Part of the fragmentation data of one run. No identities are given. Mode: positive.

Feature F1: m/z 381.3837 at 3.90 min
381.384,"100";374.306,"1";374.280,"33";363.330,"3";339.224,"3";336.326,"10"
319.297,"8";310.318,"4";310.302,"2";296.982,"1";294.999,"2";279.091,"3"
275.167,"3";265.271,"2";208.967,"1";190.956,"3";172.948,"1";159.097,"1"
147.114,"3";137.132,"1";81.071,"2"

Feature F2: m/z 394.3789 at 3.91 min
394.380,"30";381.385,"33";381.312,"10";381.296,"24";381.257,"3";377.329,"11"
376.236,"3";374.289,"5";336.323,"15";195.123,"9";169.041,"5";168.039,"3"
152.031,"10";151.028,"19";150.025,"18";149.021,"13";133.086,"5";59.062,"100"

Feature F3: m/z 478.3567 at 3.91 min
436.174,"12";229.001,"4";88.113,"100";88.077,"5"

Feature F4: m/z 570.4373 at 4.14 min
570.436,"100";409.328,"8";392.286,"18";371.204,"11";177.090,"89";150.026,"6"
149.023,"13";133.064,"7"

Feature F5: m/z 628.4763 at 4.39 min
611.432,"9";606.451,"100";588.456,"10";570.453,"3";569.361,"10";352.253,"4"
334.240,"5";184.073,"7";177.090,"17"

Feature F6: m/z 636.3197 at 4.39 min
636.320,"15";628.517,"6";628.457,"98";619.294,"100";611.477,"3";611.432,"4"
610.433,"3";606.453,"30";589.285,"11";569.352,"12";563.234,"7";398.213,"4"
177.090,"8"

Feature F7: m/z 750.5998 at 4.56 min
750.601,"14";697.659,"7";413.267,"100";360.325,"77"

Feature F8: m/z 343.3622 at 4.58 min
341.355,"17";341.144,"18";341.097,"10";340.393,"4";340.349,"100";324.326,"7"
323.321,"9";322.309,"8";305.306,"8";256.163,"6";240.228,"3";127.084,"8"

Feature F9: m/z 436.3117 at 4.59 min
436.309,"100";419.320,"3";419.165,"14";412.307,"10";396.395,"9";394.299,"68"
393.039,"2";392.282,"13";391.283,"52";376.294,"5";343.351,"3";338.342,"7"
279.159,"12";261.148,"3";167.032,"13";149.022,"73";113.135,"4";71.087,"4"

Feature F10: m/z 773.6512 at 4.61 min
773.644,"56";673.524,"26";496.371,"4";454.319,"4";436.403,"5";436.309,"100"
394.297,"11";391.282,"5";184.072,"13"

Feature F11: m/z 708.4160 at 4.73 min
708.416,"100";706.149,"1";643.294,"10";88.113,"17"

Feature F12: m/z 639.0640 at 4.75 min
624.138,"4";623.943,"6";623.359,"5";622.314,"100";621.312,"21";566.253,"41"
565.251,"13";510.191,"36";509.188,"26";454.129,"11";453.126,"9";336.183,"9"
335.179,"8";280.120,"5";279.117,"8";272.211,"5";271.208,"5";224.057,"3"
223.053,"7"

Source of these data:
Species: Mus musculus
Sample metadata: time: 10 months; treatment: maternal control diet plus BPA; material: plasma
Title: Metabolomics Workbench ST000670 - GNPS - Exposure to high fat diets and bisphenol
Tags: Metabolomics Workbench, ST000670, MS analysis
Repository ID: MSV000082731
